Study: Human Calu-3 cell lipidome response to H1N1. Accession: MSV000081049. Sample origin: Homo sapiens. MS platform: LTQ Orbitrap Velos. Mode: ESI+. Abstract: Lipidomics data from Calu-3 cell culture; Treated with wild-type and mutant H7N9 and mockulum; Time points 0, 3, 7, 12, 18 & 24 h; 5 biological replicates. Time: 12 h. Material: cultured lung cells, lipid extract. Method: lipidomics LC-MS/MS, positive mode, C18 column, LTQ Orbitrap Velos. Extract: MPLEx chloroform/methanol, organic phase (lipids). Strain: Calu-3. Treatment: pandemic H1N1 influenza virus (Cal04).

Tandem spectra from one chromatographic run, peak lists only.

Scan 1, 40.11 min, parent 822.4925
(386.1719, 29), (604.3940, 100), (763.6936, 4)

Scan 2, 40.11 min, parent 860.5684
(130.9733, 3), (180.8322, 4), (184.0705, 100), (185.0746, 12), (186.0751, 5), (207.9956, 11), (252.2653, 5), (264.2640, 30), (282.2730, 5), (361.6908, 4), (373.0400, 4), (408.7185, 3), (439.3390, 3), (478.9958, 4), (513.5875, 3), (518.4857, 5), (773.4979, 28), (842.1974, 4)

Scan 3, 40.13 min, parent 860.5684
(184.0637, 19), (296.1067, 8), (518.4675, 43), (536.5906, 24), (675.7637, 32), (676.9799, 9), (698.5826, 10), (773.6318, 100), (774.9468, 18), (795.2268, 7), (800.5508, 8), (801.7820, 23), (816.6460, 7), (824.4526, 9), (828.7289, 12), (842.6136, 20), (843.5258, 10), (844.2770, 8)

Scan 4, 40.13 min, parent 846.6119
(184.0705, 100), (219.1696, 10), (225.0181, 12), (235.8025, 5), (318.0432, 6), (364.0894, 5), (401.8501, 7), (547.7258, 6), (552.5819, 6), (663.4813, 13), (759.4997, 6)

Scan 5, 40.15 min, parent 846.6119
(504.6993, 10), (563.5836, 7), (564.4343, 18), (639.6440, 12), (661.6552, 100), (663.5915, 12), (672.7717, 7), (688.6687, 19), (689.5281, 24), (713.5215, 8), (759.6964, 33), (761.4761, 13), (787.5996, 35), (792.5483, 8), (802.8395, 12), (803.6273, 7), (828.6992, 15), (829.5265, 11)

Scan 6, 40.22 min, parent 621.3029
(377.1349, 5), (509.2412, 15), (565.3306, 100), (565.9883, 3), (591.3359, 3)

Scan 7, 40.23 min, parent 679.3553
(184.0674, 47), (184.9965, 14), (219.1721, 9), (423.2970, 15), (441.3931, 9), (483.5735, 11), (561.4504, 14), (605.3936, 20), (618.8782, 11), (619.5632, 11), (621.5059, 16), (623.4777, 9), (637.5348, 10), (644.3962, 9), (647.3674, 13), (661.4881, 100), (662.5212, 65), (669.7274, 12)

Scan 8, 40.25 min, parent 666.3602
(117.0087, 7), (147.1142, 7), (159.0771, 5), (184.0706, 47), (215.1396, 8), (223.0484, 27), (271.2022, 11), (279.1104, 26), (311.2924, 13), (335.1741, 8), (377.0854, 15), (433.1483, 29), (453.1172, 21), (509.1788, 46), (542.4873, 6), (565.2404, 10), (621.2999, 100), (637.1820, 15)

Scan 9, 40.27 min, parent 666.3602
(621.3420, 100), (648.6785, 9), (649.5158, 4)

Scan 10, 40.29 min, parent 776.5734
(184.0331, 100), (185.0278, 11), (506.4236, 14), (526.2132, 16), (591.6760, 54), (622.6279, 10), (635.6046, 13), (643.4219, 12), (656.3105, 12), (678.7019, 17), (689.4000, 13), (691.6876, 8), (716.3992, 10), (733.4923, 8), (741.1349, 8), (742.7887, 13), (758.6587, 65), (759.7441, 18)

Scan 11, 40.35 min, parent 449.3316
(184.1069, 7), (192.9552, 7), (215.0812, 9), (333.2431, 8), (335.3681, 15), (353.0889, 7), (361.3889, 6), (387.2892, 8), (389.3448, 20), (391.2677, 35), (393.1421, 100), (403.4465, 6), (405.7697, 8), (406.8475, 13), (411.0294, 6), (413.2388, 19), (431.2554, 62), (432.8182, 25)

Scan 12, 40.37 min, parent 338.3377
(95.0844, 46), (97.0999, 51), (98.1032, 15), (109.0998, 40), (111.0789, 14), (111.1154, 32), (114.0899, 23), (121.0995, 37), (123.1150, 17), (125.0943, 15), (128.1053, 20), (135.1149, 36), (136.1185, 14), (139.1096, 14), (149.1305, 27), (304.3038, 71), (322.3140, 67), (338.3372, 100)

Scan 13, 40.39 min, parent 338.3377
(135.0672, 4), (185.1357, 4), (227.2569, 5), (241.2697, 3), (247.2512, 4), (255.1040, 6), (265.2826, 10), (279.0198, 6), (283.2953, 5), (297.1452, 3), (303.2735, 10), (321.2837, 21), (322.2906, 100)

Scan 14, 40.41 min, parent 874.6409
(590.2157, 4), (689.6536, 100), (692.2206, 4), (754.5994, 6), (787.6024, 22), (788.6979, 7), (816.4924, 6), (825.9507, 4), (830.3364, 5), (831.3075, 3), (856.6567, 8), (865.3575, 4)

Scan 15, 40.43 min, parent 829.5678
(184.0271, 58), (282.9819, 51), (547.5850, 32), (641.2754, 21), (644.6625, 31), (667.3612, 22), (719.5277, 15), (729.3621, 19), (742.5133, 100), (758.4333, 16), (769.3397, 47), (770.4822, 28), (773.2849, 42), (780.7805, 24), (786.0045, 19), (801.4246, 22), (811.6592, 82), (812.5685, 65)

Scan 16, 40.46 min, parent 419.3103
(85.1096, 8), (127.0421, 41), (148.9242, 8), (261.0690, 6), (275.0189, 100), (289.0751, 6), (293.1075, 23)

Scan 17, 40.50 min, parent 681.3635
(495.3476, 18), (503.7485, 17), (583.5078, 41), (593.6553, 16), (595.7814, 23), (601.0402, 19), (611.4120, 38), (617.3785, 20), (621.2679, 100), (623.3713, 40), (627.1140, 44), (635.6222, 23), (637.3991, 31), (645.0952, 61), (646.4173, 52), (663.0692, 42), (663.8777, 97), (672.5920, 33)

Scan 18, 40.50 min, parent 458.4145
(98.0951, 7), (116.1054, 12), (156.1361, 8), (174.1463, 100), (325.3056, 52), (458.4137, 88)

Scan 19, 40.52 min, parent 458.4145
(156.1092, 5), (174.1270, 60), (325.3058, 100), (400.1550, 4), (440.2574, 17), (441.3530, 40), (449.9352, 3)

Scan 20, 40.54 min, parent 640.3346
(309.1443, 20), (367.1257, 15), (442.4176, 20), (518.3318, 12), (542.2524, 13), (552.1329, 11), (554.4459, 15), (555.7869, 16), (566.3088, 11), (577.5959, 13), (579.3873, 15), (582.0594, 11), (584.2956, 38), (622.4551, 76), (623.5079, 100), (624.1671, 21), (630.9589, 20), (631.9924, 19)

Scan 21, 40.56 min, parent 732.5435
(184.0168, 100), (547.6665, 12), (591.6993, 5), (644.8442, 3), (669.3959, 4), (671.5537, 4), (672.4661, 6), (673.4796, 32), (676.4919, 7), (713.9100, 8), (714.6711, 10), (715.5170, 14), (723.1810, 4)

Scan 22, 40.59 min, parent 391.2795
(71.0747, 6), (113.1054, 24), (148.9828, 82), (167.0068, 16), (261.1931, 21), (279.1009, 100), (373.3273, 5)

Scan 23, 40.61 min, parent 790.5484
(184.1121, 7), (433.1910, 5), (591.2009, 3), (605.5581, 100), (649.5267, 4), (692.6233, 5), (729.0455, 3), (731.5840, 16), (766.8372, 6), (773.5275, 9), (790.5406, 48)

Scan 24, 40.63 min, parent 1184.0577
(474.8689, 9), (603.1008, 29), (647.2717, 9), (703.1687, 100), (818.1910, 26), (822.7161, 12), (902.7643, 36), (950.8240, 7), (959.8132, 13), (1002.7753, 8), (1043.8094, 13), (1099.3101, 14), (1102.7443, 8), (1126.5278, 13), (1139.7512, 15), (1142.4109, 9), (1157.0493, 14), (1170.2826, 6)

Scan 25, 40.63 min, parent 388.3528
(105.0685, 64), (122.0948, 91), (388.3522, 100)

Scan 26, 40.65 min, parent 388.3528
(105.0722, 45), (122.0290, 100), (370.3039, 15), (371.1904, 46)

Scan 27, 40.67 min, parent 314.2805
(150.1324, 21), (169.1677, 13), (183.0914, 14), (184.1196, 19), (195.0882, 11), (202.2203, 10), (206.2030, 20), (214.0238, 12), (226.2436, 14), (236.1495, 11), (253.0498, 8), (254.1736, 11), (256.0749, 16), (272.1718, 22), (282.2718, 8), (286.0050, 13), (296.2526, 76), (297.2826, 100)

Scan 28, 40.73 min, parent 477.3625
(213.1141, 9), (316.9485, 8), (331.2812, 6), (417.1082, 15), (418.4177, 8), (419.3066, 12), (420.5027, 6), (421.2053, 7), (433.6505, 6), (434.9364, 10), (441.2896, 7), (445.2882, 7), (450.2870, 8), (459.5090, 100), (460.3788, 68), (466.2900, 9), (467.9183, 16), (472.5526, 12)

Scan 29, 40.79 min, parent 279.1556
(148.9593, 20), (151.1467, 3), (167.0770, 22), (205.0081, 100), (207.0633, 4), (221.0753, 3), (223.1638, 3), (233.2139, 3), (236.0822, 3), (251.0435, 3), (261.2289, 32), (262.1435, 8)

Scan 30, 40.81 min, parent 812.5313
(183.9657, 19), (207.9395, 66), (594.3782, 19), (605.5242, 95), (627.5784, 56), (629.5292, 5), (645.6280, 6), (700.5236, 10), (714.6553, 59), (722.6031, 5), (725.4631, 100), (727.1792, 9), (752.5828, 5), (753.5593, 17), (755.3054, 4), (756.4911, 36), (783.4025, 4), (794.6056, 14)
